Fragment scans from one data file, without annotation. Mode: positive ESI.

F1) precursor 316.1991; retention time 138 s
316.1994 100
111.0997 7
110.0964 7
298.1903 7
137.1158 6
136.1120 6
92.0281 5
138.1183 5

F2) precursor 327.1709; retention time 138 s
313.1908 100
314.1936 21
315.1967 3

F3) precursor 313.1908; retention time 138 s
313.1908 100
313.2289 1
313.1530 1
313.2206 1

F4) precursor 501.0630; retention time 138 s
501.0638 100
325.0316 73

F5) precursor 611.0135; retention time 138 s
337.0315 100
501.0630 75
611.0139 22
301.0339 21
502.0664 18
376.0385 16
338.0308 13
601.0594 9
302.0387 7
339.0274 4

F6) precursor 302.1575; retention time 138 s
301.1542 100
302.1575 20

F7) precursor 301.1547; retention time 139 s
301.1547 100

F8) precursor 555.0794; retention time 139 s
479.0812 100
480.0844 22
501.0628 15
481.0865 5
555.0794 5
301.0339 4
494.0925 4
502.0666 4
511.0714 3
298.0241 2

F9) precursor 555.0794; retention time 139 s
301.0337 100
273.0389 38
245.0444 14
92.0280 9
85.0287 7

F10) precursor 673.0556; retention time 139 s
377.0178 100
395.0290 42
437.0213 30

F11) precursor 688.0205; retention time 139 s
451.9850 100
433.9749 47

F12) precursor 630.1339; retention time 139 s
303.0499 100
630.1338 63
377.0176 61
476.0783 27
395.0285 24
219.0174 20
129.0545 20
419.0281 12
503.0482 10
334.0624 10

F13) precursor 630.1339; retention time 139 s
303.0504 100
630.1338 78
377.0185 55
92.0293 30
219.0180 26
129.0547 24
395.0273 24

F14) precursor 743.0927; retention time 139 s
611.1606 100
612.1638 31
364.0642 18
633.1425 11
403.0713 11
613.1663 7
630.1339 6
743.0928 4
634.1456 4
365.0679 2

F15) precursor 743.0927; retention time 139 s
519.0209 100
374.9795 70
392.9893 61
665.0771 51
416.9884 24
287.0555 20
391.9830 19
452.9924 17
288.0589 16
234.9908 16

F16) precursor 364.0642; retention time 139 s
364.0642 100
345.5709 6
325.0551 4
356.0761 2

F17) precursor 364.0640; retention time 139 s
313.1908 100
314.1936 21
315.1968 2
176.0085 1

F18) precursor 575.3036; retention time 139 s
407.2290 100
575.3036 83
359.1086 44

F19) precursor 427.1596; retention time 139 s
427.1596 100
303.0492 62

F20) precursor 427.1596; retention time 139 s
163.0389 100
325.0918 9

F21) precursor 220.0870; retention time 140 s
220.0869 100

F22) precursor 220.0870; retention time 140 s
150.9509 100
134.9560 87
196.9563 86
152.9666 80
168.9614 48
178.9458 47
79.0216 18
61.0113 13
128.0229 8
69.0704 7

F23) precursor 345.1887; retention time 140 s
220.0869 100
345.1887 91
259.0938 61
323.2058 48

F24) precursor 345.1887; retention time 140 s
345.1879 100
79.0216 51
92.0285 27

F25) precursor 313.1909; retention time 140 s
313.1912 100

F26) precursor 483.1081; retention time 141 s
444.1009 100
483.1082 53
430.1219 47
401.1596 35
469.1288 18
445.1035 14
431.1240 8
402.1622 8

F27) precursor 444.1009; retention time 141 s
444.1009 100
430.1219 47
401.1596 35
265.1067 15
431.1240 8
402.1622 8

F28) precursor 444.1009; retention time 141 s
85.0288 100
317.0651 65
414.1015 64
391.0333 60
71.0498 56
405.0939 47
92.0264 24

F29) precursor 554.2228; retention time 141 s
554.2228 100
385.1874 19

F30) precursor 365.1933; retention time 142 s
365.1933 100
